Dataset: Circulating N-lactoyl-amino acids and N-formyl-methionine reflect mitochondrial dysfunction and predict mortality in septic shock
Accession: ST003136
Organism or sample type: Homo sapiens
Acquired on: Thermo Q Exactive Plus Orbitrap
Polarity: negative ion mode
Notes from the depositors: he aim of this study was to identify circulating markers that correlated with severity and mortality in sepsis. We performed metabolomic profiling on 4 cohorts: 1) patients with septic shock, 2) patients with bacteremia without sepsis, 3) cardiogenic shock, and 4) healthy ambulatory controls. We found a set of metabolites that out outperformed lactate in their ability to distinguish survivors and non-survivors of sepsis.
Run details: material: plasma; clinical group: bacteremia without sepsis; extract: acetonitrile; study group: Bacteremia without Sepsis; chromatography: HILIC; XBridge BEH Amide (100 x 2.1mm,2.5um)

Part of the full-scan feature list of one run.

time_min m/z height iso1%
6.33 160.061 1.0e5 -
6.33 105.019 1.0e5 -
6.33 102.056 8.8e4 -
6.33 247.094 8.6e4 -
6.33 281.249 7.2e4 -
6.33 727.002 6.5e4 -
6.33 138.037 5.1e4 -
6.35 173.009 6.3e5 11
6.35 129.019 5.8e5 -
6.35 165.040 3.7e5 -
6.35 117.016 2.5e5 -
6.35 141.000 1.5e5 -
6.35 176.044 1.4e5 -
6.35 109.041 7.6e4 -
6.35 227.087 7.4e4 -
6.35 562.995 6.2e4 -
6.35 199.007 5.1e4 -
6.35 98.036 4.8e4 -
6.35 124.040 4.7e4 -
6.35 134.036 4.1e4 -
6.37 140.998 2.9e5 -
6.37 114.020 1.4e5 -
6.37 80.012 1.3e5 -
6.37 112.986 1.2e5 -
6.37 221.067 1.1e5 -
6.37 120.038 5.0e4 -
6.37 143.071 3.9e4 -
6.39 204.971 7.4e5 -
6.39 164.978 2.4e5 -
6.39 396.115 1.3e5 -
6.39 162.960 1.0e5 -
6.39 96.970 9.7e4 -
6.39 103.004 7.6e4 -
6.39 99.010 7.0e4 -
6.39 149.055 7.0e4 -
6.39 581.914 3.0e4 -
6.41 112.937 6.2e5 -
6.41 188.939 1.1e5 -
6.41 126.905 6.0e4 -
6.41 143.108 5.7e4 -
6.41 376.907 5.4e4 -
6.41 99.003 4.5e4 -
6.41 580.905 3.0e4 -
6.41 287.977 2.7e4 -
6.41 108.020 2.7e4 -
6.41 114.997 2.3e4 -
6.43 233.078 7.6e5 10
6.43 215.067 5.0e5 10
6.43 255.060 2.9e5 -
6.43 270.943 2.1e5 -
6.43 434.949 1.9e5 -
6.43 255.048 1.7e5 -
6.43 144.976 1.5e5 -
6.43 392.939 1.1e5 -
6.43 277.042 1.0e5 -
6.43 474.941 9.6e4 -
6.43 540.913 8.5e4 -
6.43 155.046 6.7e4 -
6.43 622.917 6.5e4 -
6.43 556.944 6.0e4 -
6.43 646.878 5.4e4 -
6.43 391.123 5.2e4 -
6.43 122.968 5.2e4 -
6.43 99.010 5.1e4 -
6.43 101.981 5.1e4 -
6.43 638.947 4.9e4 -
6.43 359.045 4.9e4 -
6.43 106.059 4.3e4 -
6.43 192.023 3.5e4 -
6.43 564.874 3.5e4 -
6.43 686.870 3.3e4 -
6.43 346.056 3.0e4 -
6.43 148.040 2.9e4 -
6.43 548.929 2.6e4 -
6.45 353.149 7.5e5 -
6.45 103.040 5.4e5 -
6.45 185.076 4.5e5 -
6.45 229.094 2.8e5 -
6.45 105.038 2.6e5 -
6.45 352.946 2.4e5 -
6.45 416.145 2.3e5 -
6.45 178.072 2.2e5 -
6.45 285.990 1.6e5 -
6.45 508.219 1.6e5 -
6.45 389.126 1.5e5 -
6.45 118.041 1.5e5 -
6.45 516.952 1.4e5 -
6.45 182.989 1.1e5 -
6.45 435.152 1.0e5 -
6.45 310.935 9.6e4 -
6.45 335.139 9.0e4 -
6.45 123.048 8.9e4 -
6.45 352.146 8.9e4 -
6.45 74.024 7.5e4 -
6.45 458.910 6.8e4 -
6.45 228.932 5.4e4 -
6.45 704.919 4.5e4 -
6.45 498.903 4.1e4 -
6.45 184.073 4.1e4 -
6.45 122.036 4.0e4 -
6.45 415.142 4.0e4 -
6.45 302.948 3.9e4 -
6.45 166.062 3.7e4 -
6.45 499.218 3.0e4 -
6.45 507.215 2.9e4 -
6.45 144.066 2.5e4 -
6.45 107.025 2.3e4 -
6.45 149.045 2.3e4 -
6.47 115.040 8.0e4 -
6.47 171.041 5.0e4 -
6.47 112.999 2.5e4 -
6.49 136.052 6.6e4 -
6.49 139.026 4.2e4 -
6.49 134.047 3.9e4 -
6.49 137.996 3.4e4 -
6.49 116.025 2.3e4 -
6.51 296.038 6.8e5 6
6.51 344.006 4.8e5 -
6.51 365.988 8.1e4 -
6.51 318.020 7.9e4 -
6.51 199.170 4.7e4 -
6.51 117.056 3.8e4 -
6.51 162.049 2.7e4 -
6.53 190.036 3.8e5 -
6.53 274.105 3.2e5 -
6.53 240.938 2.4e5 -
6.53 166.015 1.2e5 -
6.53 122.025 1.1e5 -
6.53 224.906 6.4e4 -
6.53 132.020 5.7e4 -
6.53 87.020 4.7e4 -
6.53 99.926 3.1e4 -
6.53 102.038 3.0e4 -
6.53 116.010 2.2e4 -
6.53 129.031 2.2e4 -
6.55 230.031 7.8e5 -
6.55 238.891 7.5e5 -
6.55 88.988 5.9e5 -
6.55 358.841 3.7e5 -
6.55 411.020 3.4e5 -
6.55 218.905 3.2e5 -
6.55 380.823 3.0e5 -
6.55 114.933 2.2e5 -
6.55 142.051 1.6e5 -
6.55 120.938 1.3e5 -
6.55 111.009 1.3e5 -
6.55 180.943 1.2e5 -
6.55 232.883 1.1e5 -
6.55 433.002 1.1e5 -
6.55 90.010 8.0e4 -
6.55 454.984 7.7e4 -
6.55 134.916 7.5e4 -
6.55 136.953 7.5e4 -
6.55 106.041 6.5e4 -
6.55 95.952 6.4e4 -
6.55 130.087 6.3e4 -
6.55 262.869 4.9e4 -
6.55 574.934 4.2e4 -
6.55 180.959 4.1e4 -
6.55 157.062 4.0e4 -
6.55 158.935 3.6e4 -
6.55 242.985 3.5e4 -
6.55 160.911 3.4e4 -
6.55 178.062 3.2e4 -
6.55 265.075 3.0e4 -
6.55 223.082 2.5e4 -
6.57 260.873 5.7e5 -
6.57 342.876 2.3e5 -
6.57 227.104 1.9e5 -
6.57 402.805 1.9e5 -
6.57 544.736 1.5e5 -
6.57 143.915 7.7e4 -
6.57 424.879 7.4e4 -
6.57 240.887 7.1e4 -
6.57 276.847 5.5e4 -
6.57 312.823 3.7e4 -
6.57 92.043 3.5e4 -
6.57 92.975 3.4e4 -
6.57 244.113 2.8e4 -
6.57 125.024 2.8e4 -
6.57 366.838 2.7e4 -
6.57 558.969 2.7e4 -
6.57 150.002 2.4e4 -
6.57 267.091 2.3e4 -
6.59 129.019 6.8e5 5
6.59 282.948 3.4e5 -
6.59 382.869 7.6e4 -
6.59 476.966 5.7e4 -
6.59 240.871 4.8e4 -
6.59 448.841 3.9e4 -
6.59 464.872 3.6e4 -
6.59 358.851 3.4e4 -
6.59 192.911 3.4e4 -
6.59 338.915 2.9e4 -
6.59 123.056 2.8e4 -
6.59 88.004 2.7e4 -
6.59 130.041 2.5e4 -
6.59 219.051 2.2e4 -
6.62 194.906 6.6e5 -
6.62 145.062 4.8e5 -
